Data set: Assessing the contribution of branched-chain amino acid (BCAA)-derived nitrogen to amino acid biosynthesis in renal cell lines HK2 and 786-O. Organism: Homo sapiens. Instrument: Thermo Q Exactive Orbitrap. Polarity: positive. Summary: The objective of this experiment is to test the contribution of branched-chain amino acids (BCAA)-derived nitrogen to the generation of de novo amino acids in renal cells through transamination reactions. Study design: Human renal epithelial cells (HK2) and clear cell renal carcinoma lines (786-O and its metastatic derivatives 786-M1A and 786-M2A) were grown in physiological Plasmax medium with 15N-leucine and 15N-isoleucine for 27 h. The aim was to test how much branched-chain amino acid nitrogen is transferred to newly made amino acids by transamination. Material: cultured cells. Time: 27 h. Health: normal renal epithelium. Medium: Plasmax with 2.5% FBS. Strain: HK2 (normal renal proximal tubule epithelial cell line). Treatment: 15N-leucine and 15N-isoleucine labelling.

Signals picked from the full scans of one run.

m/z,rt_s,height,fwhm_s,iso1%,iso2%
204.086,463,1.9e5,17,-,-
306.180,463,1.7e5,107,-,-
213.184,463,8.6e4,23,-,-
241.154,464,1.0e6,128,-,-
246.094,464,3.4e5,22,-,-
432.067,464,3.0e5,22,-,-
309.041,464,1.5e5,24,-,-
139.049,464,1.5e5,5,-,-
264.158,464,1.5e5,111,-,-
276.065,464,1.4e5,15,-,-
333.188,464,1.1e5,43,-,-
160.096,464,1.1e5,112,-,-
220.117,464,1.1e5,6,-,-
105.067,464,1.0e5,22,-,-
204.122,466,5.2e5,5,-,-
253.179,466,2.4e5,106,-,-
116.066,466,1.6e5,19,-,-
133.098,466,1.0e5,15,-,-
342.201,467,5.0e5,27,-,-
332.998,467,3.0e5,124,-,-
390.283,467,2.0e5,19,-,-
247.078,467,1.5e5,23,-,-
430.070,468,2.4e5,33,-,-
257.148,468,1.7e5,104,-,-
222.169,468,1.7e5,111,-,-
148.034,468,1.4e5,23,-,-
408.367,469,1.8e5,111,-,-
129.127,469,9.2e4,71,-,-
416.154,469,9.1e4,18,-,-
155.046,469,8.6e4,30,-,-
117.067,471,7.7e5,22,-,-
142.086,471,1.0e5,71,-,-
150.037,471,9.4e4,69,-,-
163.053,472,1.8e5,107,-,-
242.157,472,1.5e5,115,-,-
180.159,472,1.4e5,74,-,-
104.074,472,1.0e5,16,-,-
302.146,473,1.6e5,64,-,-
149.026,473,8.7e4,19,-,-
166.053,474,9.9e5,20,6,6
139.086,476,8.5e4,73,-,-
280.164,477,2.2e5,108,-,-
98.984,478,6.8e5,13,-,-
188.035,478,1.7e5,19,-,-
343.233,478,1.3e5,25,-,-
277.088,479,4.5e5,22,-,-
336.309,479,1.6e5,115,-,-
140.010,482,3.6e5,113,-,-
269.038,482,2.3e5,20,-,-
148.096,482,1.9e5,34,-,-
130.086,483,2.4e5,126,-,-
275.257,483,1.3e5,84,-,-
175.107,485,9.6e5,19,7,-
283.164,485,1.2e5,90,-,-
128.143,485,1.1e5,103,-,-
183.101,485,9.9e4,52,-,-
197.089,486,1.6e5,20,-,-
291.020,486,1.5e5,19,-,-
332.184,487,3.8e5,122,-,-
167.106,487,9.9e4,53,-,-
212.061,488,9.7e4,18,-,-
88.050,491,1.2e5,60,-,-
98.984,492,6.4e5,13,-,-
88.075,492,6.4e5,71,-,-
190.049,492,1.7e5,104,-,-
129.077,492,1.2e5,60,-,-
220.169,492,1.1e5,78,-,-
116.107,492,1.0e5,64,-,-
215.022,492,9.1e4,73,-,-
166.097,493,2.6e5,133,-,-
371.112,493,1.3e5,19,-,-
189.073,493,1.1e5,61,-,-
129.102,493,9.8e4,85,-,-
252.996,496,6.3e5,131,-,-
101.107,499,9.8e4,79,-,-
338.265,500,1.2e5,89,-,-
310.234,501,3.8e5,111,-,-
344.090,502,2.0e5,21,-,-
145.979,502,8.7e4,46,-,-
254.172,504,9.7e4,32,-,-
263.073,506,4.7e5,38,-,-
309.202,506,3.9e5,48,-,-
316.187,506,1.2e5,61,-,-
240.107,508,1.6e5,18,-,-
228.268,508,1.3e5,79,-,-
439.381,508,1.0e5,32,-,-
168.945,509,1.3e5,37,-,-
187.998,509,1.1e5,71,-,-
151.032,510,1.6e5,107,-,-
274.909,510,1.3e5,29,-,-
202.921,510,1.0e5,35,-,-
98.984,511,6.4e5,8,-,-
234.917,511,2.6e5,36,-,-
144.927,511,9.8e4,43,-,-
128.953,513,1.1e6,42,-,-
348.989,513,1.1e5,50,-,-
413.264,514,1.2e5,75,-,-
350.986,514,1.1e5,41,-,-
151.111,514,9.7e4,59,-,-
180.044,517,2.4e5,94,-,-
203.052,520,9.2e5,30,-,-
235.153,520,9.2e4,29,-,-
309.985,520,8.6e4,8,-,-
134.081,522,3.3e5,20,-,-
236.112,522,1.3e5,79,-,-
237.169,522,1.3e5,94,-,-
269.993,522,1.1e5,11,-,-
129.065,522,1.1e5,30,-,-
527.433,523,8.5e4,47,-,-
141.138,524,2.9e5,34,-,-
212.065,524,2.0e5,16,-,-
120.060,524,1.7e5,6,-,-
146.081,524,1.5e5,25,-,-
392.286,524,1.4e5,39,-,-
109.101,524,1.2e5,75,-,-
172.115,525,8.3e5,126,-,-
97.076,525,1.0e5,24,-,-
327.050,525,9.4e4,11,-,-
587.148,525,9.2e4,5,-,-
262.128,527,6.7e5,19,17,-
305.068,527,5.8e5,9,-,-
125.071,527,3.2e5,116,-,-
332.004,527,3.1e5,112,-,-
446.108,527,2.8e5,9,-,-
335.156,527,2.6e5,86,-,-
202.180,527,1.9e5,111,-,-
260.221,527,1.7e5,107,-,-
143.081,527,1.6e5,35,-,-
120.101,527,1.1e5,21,-,-
215.163,527,1.1e5,80,-,-
533.105,527,8.9e4,11,-,-
164.029,528,1.0e6,14,-,-
288.252,528,9.1e5,128,-,-
229.118,528,1.5e5,67,-,-
105.953,528,1.4e5,75,-,-
254.993,528,1.1e5,80,-,-
120.056,528,1.0e5,10,-,-
385.127,529,1.1e6,20,10,-
375.116,529,9.3e5,13,13,-
405.198,529,2.7e5,113,-,-
212.126,529,2.6e5,14,-,-
386.124,529,2.3e5,18,-,-
236.080,529,2.1e5,28,-,-
331.152,529,1.9e5,18,-,-
212.059,529,1.6e5,13,-,-
218.061,529,1.3e5,33,-,-
212.008,529,1.3e5,33,-,-
316.161,529,1.2e5,18,-,-
144.992,529,1.2e5,14,-,-
103.086,529,1.1e5,69,-,-
158.173,529,1.1e5,69,-,-
200.200,529,9.7e4,69,-,-
195.087,530,7.6e5,44,-,-
406.130,530,5.2e5,32,-,-
212.105,530,5.0e5,38,-,-
161.091,530,4.4e5,19,-,-
244.078,530,2.8e5,34,-,-
448.062,530,2.7e5,18,-,-
274.091,530,1.9e5,18,-,-
452.065,530,1.5e5,9,-,-
168.068,530,1.2e5,13,-,-
89.059,530,1.1e5,88,-,-
406.278,530,1.0e5,13,-,-
225.122,530,9.1e4,24,-,-
292.101,530,8.8e4,20,-,-
147.080,530,8.6e4,15,-,-
311.025,532,3.3e5,11,-,-
220.181,532,2.0e5,117,-,-
251.054,532,1.5e5,29,-,-
142.047,532,1.4e5,8,-,-
212.111,532,1.3e5,14,-,-
212.012,532,9.6e4,16,-,-
193.094,533,6.2e5,35,-,-
233.062,533,2.8e5,14,-,-
358.196,533,2.8e5,19,-,-
423.181,533,1.3e5,26,-,-
458.020,533,1.3e5,9,-,-
483.406,533,9.7e4,76,-,-
125.096,533,8.9e4,5,-,-
445.163,534,1.1e6,32,20,-
128.017,534,8.4e5,5,-,-
196.080,534,5.1e5,38,-,-
120.061,534,3.8e5,14,-,-
400.243,534,1.9e5,115,-,-
120.071,534,1.7e5,20,-,-
128.070,534,1.6e5,106,-,-
120.101,534,1.2e5,18,-,-
159.065,534,8.6e4,8,-,-
381.072,535,9.5e5,22,-,-
275.102,535,8.7e5,32,14,-
232.190,535,3.0e5,112,-,-
310.112,535,2.6e5,15,-,-
463.977,535,2.2e5,20,-,-
245.079,535,2.0e5,15,-,-
120.078,535,2.0e5,13,-,-
240.169,535,1.5e5,64,-,-
170.117,535,1.4e5,88,-,-
228.122,535,1.0e5,99,-,-
596.214,535,1.0e5,18,-,-
383.068,535,1.0e5,5,-,-
